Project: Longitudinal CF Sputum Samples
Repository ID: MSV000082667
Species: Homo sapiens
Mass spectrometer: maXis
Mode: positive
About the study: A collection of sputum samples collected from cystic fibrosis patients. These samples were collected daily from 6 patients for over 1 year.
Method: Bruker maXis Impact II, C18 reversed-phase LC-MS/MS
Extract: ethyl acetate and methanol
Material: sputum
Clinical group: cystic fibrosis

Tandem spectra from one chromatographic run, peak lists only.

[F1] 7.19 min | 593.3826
112.0529 <153>
167.0389 <127>
200.1412 <340>
201.1403 <188>
228.1380 <165>
228.1562 <157>
268.2251 <1000>
285.1458 <126>
373.3007 <127>
382.2703 <566>
383.2662 <178>
398.2677 <152>
404.2274 <158>
405.2233 <168>
413.2297 <131>
432.2296 <143>
450.3331 <166>
451.3248 <137>
460.2758 <260>
467.3557 <376>
487.3441 <135>
495.3492 <175>
523.2169 <153>
544.3470 <516>
546.3398 <182>
559.2136 <113>
580.8132 <112>
591.3639 <121>

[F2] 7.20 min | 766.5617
87.1007 <62>
101.0701 <63>
123.1138 <77>
133.0820 <63>
146.9806 <92>
164.0138 <94>
177.1138 <58>
184.0737 <1000>
185.0806 <135>
187.1491 <79>
239.2470 <61>
241.1431 <65>
247.0632 <76>
291.2249 <97>
313.1701 <71>
341.3006 <57>
378.6618 <81>
435.1866 <77>
470.7885 <64>
482.2052 <64>
506.3766 <71>
531.0728 <79>
563.3903 <57>
577.5199 <95>
625.5209 <112>
725.5065 <70>
725.5575 <63>
766.5703 <103>

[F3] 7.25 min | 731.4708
86.0956 <39>
87.0539 <49>
172.0706 <63>
184.0732 <1000>
185.0761 <35>
211.2027 <46>
240.2304 <35>
268.2253 <214>
269.2306 <35>
308.3144 <50>
337.2779 <121>
339.2878 <211>
340.2898 <47>
382.2700 <282>
383.2703 <81>
392.2857 <82>
450.3282 <123>
451.3383 <55>
467.3635 <168>
478.3216 <36>
495.3534 <103>
497.3590 <42>
589.5526 <55>
671.3915 <40>
727.4601 <50>
728.4615 <109>
729.4707 <43>
729.5892 <41>

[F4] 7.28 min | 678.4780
89.0586 <35>
121.0656 <41>
123.0786 <21>
126.0619 <23>
133.0861 <160>
147.0813 <40>
177.1123 <89>
184.0734 <1000>
185.0794 <78>
186.0731 <33>
191.1107 <40>
221.1386 <22>
233.1609 <21>
247.2079 <46>
274.2283 <25>
291.2315 <140>
292.2303 <46>
313.2783 <20>
495.4032 <63>
535.3156 <22>
602.7898 <22>
612.3602 <21>

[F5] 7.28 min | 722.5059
95.0852 <27>
133.0854 <188>
177.1170 <74>
178.1143 <30>
184.0726 <1000>
185.0775 <100>
203.1855 <41>
221.1470 <33>
247.2078 <56>
248.2136 <40>
291.2352 <110>
299.1804 <27>
317.2501 <38>
318.2496 <28>
326.3334 <27>
330.2762 <45>
353.8893 <28>
361.2766 <59>
364.2663 <28>
365.0802 <29>
506.2715 <29>
540.4664 <29>
549.4877 <33>
583.5278 <34>
665.4714 <34>
705.4813 <40>
720.5842 <32>
722.5054 <46>

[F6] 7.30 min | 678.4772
87.0653 <25>
89.0588 <71>
104.1045 <24>
121.0663 <38>
133.0843 <98>
135.1167 <25>
147.0788 <37>
163.1118 <28>
165.0899 <60>
177.1140 <47>
184.0732 <1000>
185.0772 <69>
193.1185 <31>
219.1178 <30>
221.1383 <89>
247.2028 <151>
248.2061 <34>
273.2238 <25>
291.2305 <173>
292.2321 <51>
335.2532 <34>
336.2642 <36>
381.2331 <27>
493.3968 <41>
495.3994 <71>
536.3179 <33>
611.3912 <26>
678.4796 <67>

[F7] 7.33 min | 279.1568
93.0314 <55>
118.9196 <60>
120.9370 <42>
120.9500 <47>
121.0283 <126>
122.0308 <49>
123.0663 <40>
136.9308 <317>
149.0231 <1000>
150.0258 <206>
154.9412 <161>
163.1483 <45>
167.0386 <49>
172.9515 <159>
174.9854 <36>
190.9635 <347>
191.9726 <36>
194.9919 <48>
195.9909 <43>
208.9619 <36>
209.9747 <43>
210.9711 <64>
224.0363 <39>
226.0301 <55>
230.9876 <53>
235.0394 <48>
237.1195 <41>
246.9857 <47>

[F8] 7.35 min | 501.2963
89.0554 <21>
195.0026 <29>
341.3025 <96>
361.2720 <27>
381.2940 <47>
443.2562 <146>
461.2622 <1000>
462.2631 <55>
477.2447 <34>
495.2413 <62>

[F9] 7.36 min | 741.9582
142.0300 <47>
143.0791 <43>
164.0034 <64>
184.0723 <1000>
203.0982 <55>
260.1186 <46>
310.3036 <45>
341.3063 <335>
342.3152 <46>
411.1732 <45>
441.2039 <47>
441.3373 <52>
464.3085 <90>
479.3589 <51>
481.3554 <46>
482.3266 <412>
483.3298 <117>
484.2997 <53>
504.3056 <84>
505.3035 <41>
538.2565 <40>
600.5464 <48>
603.5381 <429>
604.5400 <41>
604.6060 <40>
605.5460 <267>
613.2595 <40>
723.7337 <47>

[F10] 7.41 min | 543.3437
104.1067 <96>
133.0831 <82>
147.0844 <39>
164.9913 <23>
167.1055 <24>
177.1149 <49>
199.1877 <23>
284.2981 <29>
284.3324 <26>
291.2306 <117>
297.1709 <21>
323.1623 <22>
335.2573 <32>
341.3022 <61>
403.2303 <25>
424.4747 <24>
432.2720 <21>
443.2518 <50>
464.0386 <22>
487.2768 <1000>
487.3374 <60>
488.2894 <61>
491.1411 <28>
506.3558 <22>
513.8154 <60>
514.3113 <32>
516.2391 <21>
529.3718 <83>

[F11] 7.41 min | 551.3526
86.0994 <26>
125.0002 <61>
129.0855 <25>
143.0098 <73>
184.0735 <1000>
185.0785 <87>
201.0064 <27>
211.0341 <27>
240.0979 <25>
245.1783 <30>
252.9658 <27>
256.9674 <25>
261.9600 <30>
274.0133 <34>
282.9092 <26>
283.1434 <29>
348.9694 <32>
350.9248 <26>
358.1976 <25>
387.1286 <36>
449.3523 <26>
481.2565 <35>
481.5497 <25>
489.2791 <34>
506.3523 <30>
512.3295 <27>
535.5834 <27>
551.3523 <468>

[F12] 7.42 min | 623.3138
104.1078 <354>
176.9964 <427>
179.1802 <146>
184.0729 <412>
207.2202 <146>
254.9585 <152>
265.0065 <522>
270.9831 <167>
283.0195 <1000>
341.3051 <953>
342.3110 <253>
357.0489 <248>
413.9732 <200>
415.0070 <164>
415.9746 <227>
439.3311 <202>
443.2600 <333>
444.2520 <189>
450.8089 <167>
455.9864 <164>
457.9869 <170>
459.7691 <161>
461.2558 <212>
477.9940 <453>
540.0096 <398>
546.3463 <143>
558.0162 <332>
623.3178 <463>

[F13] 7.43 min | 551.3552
117.9729 <55>
123.0428 <47>
124.9344 <48>
126.0034 <65>
126.0501 <34>
133.9697 <37>
151.9804 <39>
184.0726 <1000>
185.0766 <75>
193.0686 <44>
205.0908 <53>
214.9121 <44>
222.0843 <42>
225.0477 <59>
263.1153 <35>
264.2676 <34>
272.9673 <34>
290.7811 <44>
346.9840 <48>
371.2612 <55>
377.4124 <41>
453.1566 <40>
477.2213 <66>
479.2607 <35>
503.1339 <42>
526.9957 <45>
537.2847 <50>
548.4865 <48>

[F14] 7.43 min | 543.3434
104.1073 <161>
133.0842 <274>
175.1199 <90>
177.1095 <95>
184.0708 <216>
221.1362 <76>
247.2052 <87>
255.2311 <76>
264.2744 <70>
266.2847 <100>
284.2905 <118>
291.2279 <88>
313.2729 <65>
339.2825 <66>
341.3003 <129>
357.3404 <67>
359.2009 <82>
399.2631 <80>
446.9750 <86>
457.1855 <70>
487.2768 <1000>
488.2900 <81>
500.8607 <95>
507.4858 <69>
520.5300 <93>
522.5125 <215>
523.5251 <171>
540.5427 <92>

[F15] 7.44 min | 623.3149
101.9921 <165>
120.9693 <155>
126.0498 <155>
138.0529 <170>
176.9906 <204>
184.0698 <322>
190.9799 <176>
203.0518 <309>
233.0800 <162>
243.0179 <157>
264.9993 <190>
270.0967 <179>
283.0210 <955>
341.2986 <701>
342.2996 <214>
352.9678 <172>
357.0517 <221>
443.2541 <442>
455.9870 <205>
461.2669 <308>
462.2734 <223>
476.0789 <160>
477.9757 <344>
539.9944 <327>
541.0334 <167>
558.0104 <186>
605.2919 <210>
623.3140 <1000>

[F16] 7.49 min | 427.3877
129.9664 <73>
137.0587 <85>
137.0959 <51>
184.0721 <202>
203.1449 <87>
211.0414 <83>
212.9996 <63>
215.0174 <70>
239.0885 <56>
244.0720 <103>
251.0514 <106>
251.9369 <49>
252.2669 <83>
258.0368 <62>
265.9652 <82>
322.1613 <65>
324.3268 <1000>
325.2087 <62>
325.3303 <65>
361.2072 <109>
363.2728 <91>
407.2252 <90>

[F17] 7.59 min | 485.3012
120.9654 <32>
154.9391 <36>
155.0096 <44>
168.0654 <41>
176.9926 <148>
195.0060 <75>
294.3128 <88>
294.3632 <35>
295.9609 <49>
308.8525 <30>
308.9348 <47>
310.3127 <47>
312.3283 <48>
341.3035 <221>
342.3019 <47>
365.3119 <41>
372.2728 <56>
381.1601 <34>
382.9800 <70>
400.6768 <32>
427.2559 <125>
428.2404 <32>
445.2695 <1000>
446.2690 <194>
449.3236 <31>
461.4910 <32>
462.2177 <31>
479.2437 <47>

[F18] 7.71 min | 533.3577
104.1072 <1000>
105.1117 <39>
127.0425 <38>
138.0508 <67>
144.0675 <57>
145.0595 <33>
156.0758 <71>
163.1490 <32>
168.0602 <39>
184.0735 <265>
186.0726 <43>
240.0996 <65>
264.2660 <241>
279.2398 <39>
291.0857 <31>
341.3079 <44>
342.3083 <36>
390.3189 <32>
427.8073 <36>
450.7888 <51>
451.2925 <32>
473.3070 <50>
490.9342 <32>
502.4926 <36>
505.8495 <44>
512.9841 <31>
520.5067 <47>
531.3816 <103>

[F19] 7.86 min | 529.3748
107.0872 <42>
153.1313 <43>
184.0710 <43>
195.1057 <41>
215.9975 <68>
236.0069 <44>
244.1365 <40>
264.2655 <100>
280.9835 <37>
281.1543 <37>
282.2761 <34>
299.1092 <38>
321.2336 <39>
334.8883 <34>
337.9692 <42>
341.2976 <183>
354.3011 <42>
361.2944 <42>
393.8191 <41>
428.7555 <36>
450.7833 <36>
451.3013 <55>
481.3282 <46>
495.3371 <45>
505.8442 <43>
512.3759 <41>
526.3059 <35>
529.3727 <1000>

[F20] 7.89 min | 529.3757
98.9844 <53>
194.9465 <62>
221.1075 <54>
223.0922 <57>
232.0259 <53>
264.2665 <66>
267.2667 <51>
272.2687 <46>
279.1161 <48>
285.2639 <51>
291.1414 <75>
298.1357 <54>
308.9443 <46>
336.1401 <70>
338.2169 <54>
341.3004 <91>
342.3078 <119>
361.2938 <67>
387.2931 <56>
445.2234 <50>
471.3746 <49>
495.3332 <51>
497.2430 <50>
499.3313 <49>
511.3623 <140>
512.3640 <85>
513.3546 <112>
529.3776 <1000>

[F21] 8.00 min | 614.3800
98.9855 <86>
103.0301 <85>
109.1021 <88>
126.0545 <247>
138.0558 <761>
140.0663 <130>
149.1269 <85>
155.0858 <92>
168.0654 <344>
186.0769 <466>
201.2472 <87>
204.0860 <498>
222.1068 <109>
252.2774 <105>
264.2690 <1000>
265.2718 <175>
277.1070 <91>
282.2810 <180>
366.1426 <329>
379.0284 <99>
492.3427 <127>
502.4929 <172>
502.5147 <187>
503.4991 <107>
504.5009 <94>
520.5043 <448>
595.4600 <124>
598.4430 <89>

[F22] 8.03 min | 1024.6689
264.2650 <235>
264.2975 <65>
265.2742 <126>
341.3012 <87>
355.1503 <69>
490.5011 <89>
502.4895 <133>
503.3060 <93>
519.2403 <82>
520.5089 <1000>
521.5149 <452>
525.3691 <70>
538.5108 <82>
542.5194 <71>
625.5103 <91>
628.5378 <66>
657.2421 <110>
658.2341 <89>
682.5676 <140>
687.4696 <74>
688.8676 <95>
725.5983 <72>
751.0323 <87>
768.5748 <92>
844.6165 <148>
977.4882 <108>
1004.1958 <92>
1006.6553 <116>

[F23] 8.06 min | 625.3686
91.0540 <68>
126.0561 <74>
127.0372 <81>
138.0538 <100>
168.0672 <247>
169.1116 <92>
185.0797 <89>
188.0459 <68>
204.0823 <78>
264.2666 <448>
273.0487 <80>
289.2569 <66>
358.0975 <74>
366.1383 <213>
367.3218 <68>
383.3397 <63>
385.0761 <68>
439.3445 <95>
503.5071 <68>
540.0034 <71>
556.8111 <98>
616.3716 <266>
617.8848 <74>
622.0268 <1000>
622.3431 <68>
623.0272 <335>
623.3018 <97>
623.4590 <77>

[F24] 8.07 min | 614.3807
96.0529 <38>
121.0285 <31>
126.0530 <180>
127.0397 <33>
138.0543 <871>
139.0543 <44>
144.0678 <37>
145.0484 <65>
168.0656 <380>
184.0733 <42>
186.0759 <288>
187.0784 <108>
204.0866 <503>
205.0916 <104>
264.2684 <1000>
265.2716 <276>
282.2783 <133>
366.1380 <251>
368.1362 <30>
426.3322 <43>
490.5003 <69>
491.4970 <32>
502.4912 <247>
503.4932 <43>
504.5077 <102>
520.5089 <619>
521.5137 <157>
522.5170 <60>

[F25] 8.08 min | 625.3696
138.0572 <64>
173.0880 <52>
204.0791 <59>
252.1329 <43>
254.1206 <46>
264.2623 <288>
265.2739 <47>
271.0888 <54>
339.1700 <52>
342.3249 <49>
357.0498 <45>
365.0830 <54>
371.1077 <57>
403.1500 <43>
407.4586 <42>
416.2312 <57>
439.3565 <86>
459.7823 <72>
550.1671 <50>
562.7018 <71>
587.3591 <43>
593.4929 <45>
616.3835 <65>
617.3832 <78>
622.0230 <1000>
623.0375 <250>
623.3098 <62>
623.3980 <45>

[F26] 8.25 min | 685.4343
97.1042 <50>
138.0543 <50>
150.0628 <70>
184.0735 <1000>
184.1140 <59>
197.1055 <47>
216.9863 <48>
256.1495 <50>
256.2609 <46>
263.0854 <52>
337.2663 <58>
340.9936 <60>
388.1266 <49>
396.2836 <62>
396.3169 <75>
399.1478 <68>
410.2057 <58>
482.3710 <51>
497.4064 <79>
515.7438 <57>
521.4559 <46>
552.3286 <80>
553.3220 <75>
578.4573 <47>
610.4040 <47>
618.8181 <86>
683.4466 <59>
685.4316 <387>

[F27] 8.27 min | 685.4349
98.9824 <137>
120.9654 <71>
124.9979 <75>
137.1347 <85>
184.0734 <1000>
204.0870 <62>
221.0807 <69>
234.1263 <68>
264.2682 <149>
265.2451 <62>
269.1383 <97>
341.2959 <69>
353.2607 <142>
356.2738 <67>
373.1917 <89>
411.3417 <79>
433.1226 <69>
437.2257 <61>
439.1953 <61>
441.2927 <65>
453.4104 <70>
497.3311 <74>
504.3652 <72>
518.8023 <73>
553.3275 <60>
633.8839 <81>
643.4434 <77>
685.4363 <713>

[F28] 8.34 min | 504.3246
85.0279 <62>
121.0982 <41>
137.0928 <52>
161.0997 <76>
162.1410 <38>
184.0823 <52>
233.0774 <48>
260.7945 <44>
263.0496 <45>
263.7566 <43>
264.2638 <38>
319.1086 <451>
320.1145 <68>
321.1185 <55>
334.3477 <38>
341.3217 <43>
361.2718 <48>
363.2826 <103>
375.1732 <1000>
376.1704 <450>
376.3290 <38>
400.7930 <62>
407.8031 <72>
422.3387 <37>
427.3347 <36>
431.2372 <123>
475.8250 <50>
494.3761 <50>

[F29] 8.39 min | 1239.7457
366.1404 <1000>
367.1401 <171>
369.1370 <55>
462.2976 <64>
682.5781 <155>
682.6889 <53>
690.2384 <107>
691.2327 <58>
700.5775 <69>
706.5443 <62>
711.5384 <62>
725.5610 <66>
728.5131 <65>
729.5411 <73>
745.5436 <55>
746.5337 <58>
747.6140 <72>
758.5903 <107>
765.6448 <110>
781.5165 <53>
798.6126 <58>
806.5592 <90>
1212.7957 <61>
1220.1241 <68>
1227.7557 <171>
1228.7509 <65>
1228.8337 <56>
1229.7969 <52>

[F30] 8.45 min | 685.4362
184.0729 <1000>
685.4363 <262>

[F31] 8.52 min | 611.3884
96.0429 <24>
124.0818 <25>
126.0547 <58>
127.0374 <35>
138.0545 <388>
139.0562 <31>
144.0695 <64>
168.0662 <81>
186.0800 <65>
204.0845 <73>
252.2345 <23>
252.2680 <94>
264.2680 <1000>
265.2755 <111>
267.2639 <31>
274.1154 <37>
282.2786 <89>
317.1201 <29>
319.2014 <23>
352.1969 <24>
366.1364 <24>
385.1640 <27>
490.4961 <27>
502.4893 <33>
504.5101 <27>
520.5097 <158>
521.5106 <36>
611.3897 <523>

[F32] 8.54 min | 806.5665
86.0971 <52>
140.0685 <28>
146.9815 <279>
164.9914 <50>
184.0736 <1000>
185.0754 <89>
337.2742 <27>
361.2691 <55>
389.3118 <27>
465.2318 <50>
467.2506 <27>
601.5223 <116>
602.5245 <49>
603.5272 <54>
604.5291 <30>
619.4873 <37>
621.4849 <28>
623.4976 <332>
624.5026 <208>
625.5092 <44>
747.4890 <354>
748.4982 <132>
749.5096 <121>
750.5094 <70>
751.5234 <52>
803.5604 <32>
804.5502 <38>
806.5633 <787>

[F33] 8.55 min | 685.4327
184.0731 <1000>
264.2679 <60>
496.2658 <21>
685.4335 <386>

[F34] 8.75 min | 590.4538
86.0998 <57>
98.9941 <21>
104.1070 <995>
105.1112 <115>
109.1029 <52>
123.1166 <21>
125.0025 <78>
125.9977 <34>
138.1355 <32>
144.0683 <21>
151.1435 <29>
166.0596 <27>
181.0268 <49>
183.0334 <27>
184.0721 <1000>
185.0764 <88>
217.0836 <28>
220.2105 <30>
232.0916 <29>
280.1540 <38>
293.1849 <27>
294.1703 <26>
529.2933 <34>
587.5375 <71>
588.4357 <38>
588.5506 <82>
590.4506 <534>

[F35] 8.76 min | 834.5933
86.0994 <54>
91.0537 <34>
109.0995 <34>
125.0000 <49>
146.9799 <65>
168.0644 <39>
177.1080 <38>
184.0732 <1000>
185.0753 <110>
192.1507 <37>
289.2047 <38>
320.2289 <34>
340.3077 <45>
361.2726 <91>
629.5549 <36>
630.3340 <35>
648.4921 <62>
649.5134 <72>
651.5247 <35>
652.5999 <62>
654.5377 <43>
659.6198 <38>
773.5024 <54>
775.5715 <44>
776.6007 <91>
777.5192 <37>
832.5932 <148>
834.5870 <108>

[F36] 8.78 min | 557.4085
89.0576 <53>
95.0852 <61>
145.1031 <51>
169.0853 <56>
256.1193 <53>
272.2408 <35>
299.0627 <42>
346.2190 <31>
359.2511 <57>
370.3398 <38>
478.3394 <41>
539.3947 <128>
541.3913 <92>
554.2878 <65>
557.4052 <1000>

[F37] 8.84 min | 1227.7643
137.9796 <68>
138.0554 <57>
168.0672 <74>
184.0689 <84>
204.0801 <168>
366.1414 <1000>
367.1495 <103>
520.5071 <211>
528.2529 <64>
539.7342 <61>
541.5321 <139>
546.2181 <87>
582.5275 <64>
689.5652 <55>
737.5477 <100>
754.5286 <77>
759.5699 <103>
762.6138 <61>
780.5555 <70>
780.6049 <56>
784.5967 <60>
794.6180 <56>
805.6016 <64>
823.6216 <55>
844.6333 <68>
850.6779 <57>
1110.6421 <62>
1213.7400 <60>

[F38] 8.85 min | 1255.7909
168.0621 <49>
179.0134 <54>
184.0727 <46>
204.0916 <47>
364.1603 <48>
366.1384 <1000>
367.1451 <147>
368.1301 <43>
483.2012 <46>
528.1996 <66>
548.5438 <109>
590.4359 <48>
664.4612 <51>
725.5726 <55>
731.5407 <61>
732.5674 <47>
743.5771 <76>
758.6771 <43>
759.5605 <55>
766.5733 <50>
779.5374 <45>
785.5792 <45>
806.5909 <66>
808.5752 <68>
810.5938 <75>
812.6250 <52>
838.5751 <77>
1238.7811 <68>

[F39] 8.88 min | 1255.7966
168.0629 <125>
313.2651 <70>
365.2556 <62>
366.1414 <1000>
367.1431 <154>
367.1803 <91>
392.2856 <84>
445.2115 <66>
528.1586 <71>
528.1964 <85>
548.5372 <130>
549.5457 <64>
567.5279 <110>
587.5679 <62>
600.8281 <93>
606.5539 <65>
703.5916 <79>
725.5457 <72>
770.6039 <91>
781.5538 <96>
794.5981 <59>
795.6010 <61>
812.6116 <83>
814.6108 <84>
845.5817 <59>
873.6487 <69>
1237.7808 <61>
1253.7727 <60>

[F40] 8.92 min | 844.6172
146.9830 <135>
164.9992 <64>
165.1654 <75>
184.0717 <1000>
185.0761 <71>
185.1127 <60>
282.3118 <58>
297.2194 <57>
317.2279 <76>
515.4374 <63>
541.3013 <52>
639.5683 <58>
641.5012 <55>
661.5554 <53>
663.5499 <65>
755.4875 <53>
766.5876 <61>
767.5855 <56>
781.5063 <63>
783.5355 <61>
785.5465 <312>
786.5397 <109>
787.5565 <78>
826.5779 <55>
842.5322 <83>
842.5891 <89>
842.6478 <85>
844.6276 <477>

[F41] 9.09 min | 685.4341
109.0724 <30>
153.0855 <26>
164.0760 <36>
184.0728 <220>
227.1231 <30>
269.1790 <30>
312.1446 <27>
351.2423 <35>
399.1866 <28>
496.2611 <113>
497.2907 <48>
498.2758 <31>
546.4683 <32>
547.4722 <38>
552.3361 <25>
553.2735 <27>
553.3371 <39>
554.3152 <24>
607.4150 <28>
609.3968 <31>
610.3949 <62>
626.4171 <31>
665.4613 <22>
683.4982 <25>
685.4340 <1000>

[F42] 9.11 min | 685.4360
114.0513 <47>
124.9978 <83>
135.1186 <49>
184.0738 <810>
192.0758 <33>
251.1301 <53>
253.1052 <42>
255.1200 <41>
324.2574 <38>
354.2925 <39>
378.2969 <49>
391.2957 <45>
411.3031 <35>
421.1461 <56>
496.3008 <34>
497.2669 <60>
553.3286 <68>
608.4093 <41>
609.3990 <93>
683.4159 <49>
685.4281 <1000>

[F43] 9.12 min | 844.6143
125.1361 <100>
146.9794 <75>
151.0696 <66>
184.0741 <1000>
185.0736 <128>
193.2319 <77>
195.1401 <60>
204.1792 <64>
298.2656 <67>
315.2033 <65>
401.2603 <68>
508.3690 <74>
574.2836 <73>
661.5436 <69>
663.5445 <105>
704.4980 <63>
781.5048 <65>
783.5355 <78>
783.5644 <99>
785.5347 <278>
786.5269 <75>
787.5665 <243>
808.5048 <81>
828.4052 <78>
841.5709 <83>
842.5369 <80>
842.6411 <123>
844.6202 <291>

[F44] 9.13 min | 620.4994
87.1015 <230>
104.1070 <1000>
138.0536 <119>
181.0238 <126>
184.0712 <625>
185.0797 <257>
223.0667 <109>
235.0971 <152>
239.2473 <214>
264.1671 <114>
282.2440 <126>
290.9207 <187>
339.9767 <107>
353.9529 <152>
366.1340 <116>
376.0499 <117>
401.3350 <121>
413.9778 <166>
434.1310 <155>
447.3221 <119>
478.0174 <109>
501.7489 <138>
540.0053 <342>
540.0452 <140>
558.0135 <237>
558.3621 <111>
587.4067 <150>
620.4969 <872>

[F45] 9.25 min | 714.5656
184.0732 <1000>
185.0737 <27>
575.5034 <121>
576.4922 <33>
666.4872 <55>
703.5714 <82>
704.5836 <22>

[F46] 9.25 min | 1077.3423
666.7010 <67>
703.5740 <131>
704.5822 <261>
704.6540 <53>
705.5911 <108>
718.6147 <53>
725.5561 <1000>
726.5659 <462>
727.5721 <105>
728.5372 <80>
729.5667 <53>
735.5591 <53>
749.6115 <57>
754.5521 <60>
780.5573 <75>
781.5719 <56>
781.8340 <52>
804.5618 <125>
807.5714 <82>
1062.6859 <55>

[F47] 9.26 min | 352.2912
86.0970 <29>
95.0850 <24>
107.0885 <26>
109.1023 <25>
125.0003 <35>
135.1127 <25>
137.1335 <25>
184.0735 <1000>
185.0759 <96>
208.1989 <22>
256.2621 <34>
264.2684 <649>
265.2700 <119>

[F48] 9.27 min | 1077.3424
184.0753 <116>
204.0870 <95>
407.2071 <92>
433.2870 <71>
504.2887 <83>
701.3220 <98>
703.5784 <253>
704.1099 <67>
704.5881 <84>
705.5759 <56>
712.5825 <61>
714.6024 <70>
722.5721 <71>
725.3311 <54>
725.5535 <1000>
726.5574 <383>
780.5545 <92>
784.5771 <62>
788.5858 <69>
790.6263 <80>
796.0551 <58>
804.5382 <70>
806.5405 <61>

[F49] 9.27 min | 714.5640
184.0728 <1000>
185.0755 <48>
542.4926 <42>
575.5046 <180>
576.5027 <59>
666.4788 <91>
703.5740 <100>
704.5790 <59>

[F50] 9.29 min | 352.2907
82.0673 <56>
86.0976 <50>
125.0002 <117>
166.0628 <21>
184.0735 <1000>
185.0777 <68>
256.2617 <25>
264.2690 <719>
265.2682 <99>
280.2604 <28>
349.2331 <23>

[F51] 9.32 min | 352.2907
86.0964 <85>
95.0861 <43>
124.9993 <250>
135.0677 <21>
184.0739 <1000>
184.1169 <22>
185.0790 <47>
186.0723 <42>
187.0845 <23>
222.2287 <27>
256.2575 <34>
263.1275 <21>
264.2696 <993>
265.2735 <174>
